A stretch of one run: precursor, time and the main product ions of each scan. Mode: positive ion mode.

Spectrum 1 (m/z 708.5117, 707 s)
439.2009	14
495.2651	85
496.2684	29
551.3293	100
552.3322	46
607.3926	100
608.3983	44
609.3969	11
663.4550	99
664.4577	46

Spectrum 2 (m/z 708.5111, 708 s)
439.1995	8
495.2675	70
496.2711	24
551.3286	100
552.3320	33
607.3918	88
608.3934	45
663.4548	76
664.4564	51
665.4628	12

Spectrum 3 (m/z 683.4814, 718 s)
615.4965	100
616.5028	43
617.5090	8

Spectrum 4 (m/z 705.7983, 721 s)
423.2620	4
452.2831	4
495.2669	5
539.3456	3
607.3851	6
641.5097	42
642.5161	14
690.4671	9
690.7910	5
705.8018	100

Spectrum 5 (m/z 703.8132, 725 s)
452.2870	50
481.3040	50
641.5270	86
690.1331	100
690.4632	86
701.4008	53

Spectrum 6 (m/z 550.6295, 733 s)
550.6307	100

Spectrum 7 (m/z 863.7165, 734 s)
319.2237	2
583.4695	10
584.4756	4
797.6627	5
798.6129	2
807.6083	2
863.7100	100

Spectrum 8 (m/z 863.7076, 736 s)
279.2341	2
551.4958	2
583.4677	9
584.4650	4
797.6629	7
798.6699	3
863.7108	100

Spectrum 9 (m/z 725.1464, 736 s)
685.4373	51
686.4418	24
709.8112	6
725.1500	100

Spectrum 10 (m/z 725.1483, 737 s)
605.5528	5
685.4360	40
686.4443	20
709.4672	5
709.8097	7
725.1491	100

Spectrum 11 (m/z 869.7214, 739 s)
158.9616	2
319.2239	10
613.4810	8
614.4780	4
865.7081	3
866.6750	4
869.7217	100

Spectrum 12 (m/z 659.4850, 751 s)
90.9765	6
591.4958	100
592.5049	37
593.5037	10
657.5084	5

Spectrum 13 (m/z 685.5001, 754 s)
90.9758	5
617.5126	100
618.5150	43
619.5200	9

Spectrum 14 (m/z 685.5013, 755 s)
90.9766	4
617.5122	100
618.5139	43
619.5220	8

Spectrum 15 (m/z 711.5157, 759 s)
90.9776	5
643.5270	100
644.5286	63
645.5265	14

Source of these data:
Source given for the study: food metagenome
Acquired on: maXis
Preparation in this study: Ethanol extraction of food; C18 reversed-phase UHPLC, Bruker maXis Impact QTOF, positive polarity LC-MS/MS.
Study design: Untargeted LC-MS/MS metabolomics of commercial candy and confectionery products from the Global FoodOmics project. Each food item is extracted with ethanol and compared across product types; blanks and a standard mix are included.
This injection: material: TWIX_Chocolate_Fudge_Cookie_Bars; extract: ethanol; method: C18 RP-UHPLC, positive mode, maXis Impact
Data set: GFOP - Food - Plate23 candy complex
